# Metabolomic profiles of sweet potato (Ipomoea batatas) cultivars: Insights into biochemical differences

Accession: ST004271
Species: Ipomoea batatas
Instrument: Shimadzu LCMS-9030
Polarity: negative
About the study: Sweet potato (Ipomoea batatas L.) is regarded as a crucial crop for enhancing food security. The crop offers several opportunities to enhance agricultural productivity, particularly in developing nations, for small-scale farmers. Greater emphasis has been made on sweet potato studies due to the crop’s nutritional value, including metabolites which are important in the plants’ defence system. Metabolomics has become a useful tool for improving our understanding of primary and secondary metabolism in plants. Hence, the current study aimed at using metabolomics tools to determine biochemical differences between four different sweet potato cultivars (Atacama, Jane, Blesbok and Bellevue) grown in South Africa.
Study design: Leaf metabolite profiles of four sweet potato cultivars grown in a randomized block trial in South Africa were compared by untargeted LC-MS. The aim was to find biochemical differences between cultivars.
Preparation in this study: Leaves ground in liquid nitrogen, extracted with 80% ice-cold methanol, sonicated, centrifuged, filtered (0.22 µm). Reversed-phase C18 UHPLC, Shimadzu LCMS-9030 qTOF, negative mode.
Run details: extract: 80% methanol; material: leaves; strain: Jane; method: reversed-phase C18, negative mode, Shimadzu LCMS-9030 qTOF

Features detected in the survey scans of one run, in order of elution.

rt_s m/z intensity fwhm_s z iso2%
462 482.4138 1.4e3 2 - -
462 659.2618 3.2e3 23 - -
462 548.4225 1.0e3 3 - -
462 403.2861 9.6e2 4 - -
463 445.3625 3.1e3 2 - -
463 615.2932 2.5e3 4 1 -
463 582.4437 1.1e3 2 - -
463 717.2764 1.0e3 5 - -
463 447.3778 2.1e3 1 - -
463 535.3866 1.8e3 17 1 -
463 447.7583 1.3e3 1 - -
463 623.2556 3.0e3 3 1 -
463 581.4644 1.6e3 3 - -
464 709.4820 1.5e3 13 - -
464 651.2153 1.6e3 4 - -
464 952.5050 9.7e2 4 - -
464 445.6672 1.3e3 4 - -
465 337.2054 1.7e3 4 - -
465 595.1842 1.2e3 16 - -
465 549.3113 3.0e3 10 - -
465 448.4411 2.2e3 2 - -
465 953.5163 1.9e3 5 - -
465 951.5014 1.7e3 5 - -
465 446.8696 1.1e3 2 - -
465 299.2590 1.1e3 3 - -
465 602.1890 1.0e3 19 - -
465 483.4094 9.5e2 3 - -
465 445.3423 1.9e3 2 - -
465 567.2116 1.6e3 17 - -
465 995.5663 1.5e3 7 1 -
465 445.4634 1.1e3 2 - -
465 581.4142 1.0e3 4 - -
465 421.3403 9.5e2 1 - -
466 647.2309 1.7e3 9 1 -
466 884.5115 1.4e3 5 - -
466 584.2263 1.5e3 3 - -
466 582.1465 1.4e3 6 - -
466 931.5344 1.2e3 4 - -
466 483.3770 1.1e3 2 - -
466 445.4545 1.0e3 2 - -
466 447.0748 1.4e3 2 - -
466 445.5378 1.1e3 2 - -
466 883.5122 2.8e3 5 - -
466 449.6905 2.0e3 13 - -
466 445.5504 1.1e3 2 - -
466 450.6437 1.0e3 14 - -
467 449.6009 2.4e3 3 2 -
467 449.2241 2.2e3 19 - -
467 547.4367 1.5e3 7 - -
467 445.4322 1.2e3 3 - -
467 422.3445 1.7e3 2 - -
467 446.8239 1.2e3 1 - -
467 445.6168 1.6e3 1 - -
467 421.4424 1.5e3 2 - -
467 896.6558 1.4e3 3 - -
467 445.2023 1.4e3 1 - -
467 963.3827 1.2e3 20 - -
467 445.5096 1.2e3 2 - -
467 446.6956 1.2e3 2 - -
467 449.4570 1.1e3 9 - -
467 446.9728 1.1e3 2 - -
467 451.0209 9.8e2 5 - -
467 447.1958 2.9e3 3 - -
467 447.1452 2.1e3 2 - -
467 445.3526 1.6e3 2 - -
467 884.5172 1.2e3 1 - -
467 445.8343 1.2e3 3 - -
467 445.5723 1.1e3 3 - -
467 446.9534 9.8e2 1 - -
468 421.3598 3.1e3 5 - -
468 449.0888 2.5e3 20 - -
468 449.7152 2.0e3 13 - -
468 449.1422 1.8e3 3 - -
468 695.3219 1.6e3 13 1 -
468 421.3353 1.4e3 3 - -
468 445.1593 1.1e3 3 - -
468 450.5395 1.0e3 12 - -
468 449.7574 9.4e2 2 - -
468 919.5017 3.7e3 11 - -
468 448.8566 3.2e3 12 - -
468 857.4968 1.4e3 6 - -
468 421.4749 1.3e3 1 - -
468 589.1812 1.3e3 5 - -
468 449.8044 1.2e3 12 3 -
468 445.9820 1.2e3 3 - -
468 447.4778 3.5e3 8 - -
468 449.6618 2.8e3 19 - -
468 449.5172 1.8e3 19 - -
468 445.4438 1.7e3 5 - -
468 445.5812 1.3e3 2 - -
468 445.7207 9.6e2 1 - -
468 448.9624 1.8e3 15 - -
468 447.1133 1.2e3 2 - -
468 551.1762 1.1e3 4 - -
468 450.6169 1.1e3 19 - -
468 421.5788 1.1e3 2 - -
468 448.5658 3.6e3 12 - -
468 445.5259 1.6e3 1 - -
468 896.6863 1.1e3 2 - -
469 546.1787 2.8e3 11 - -
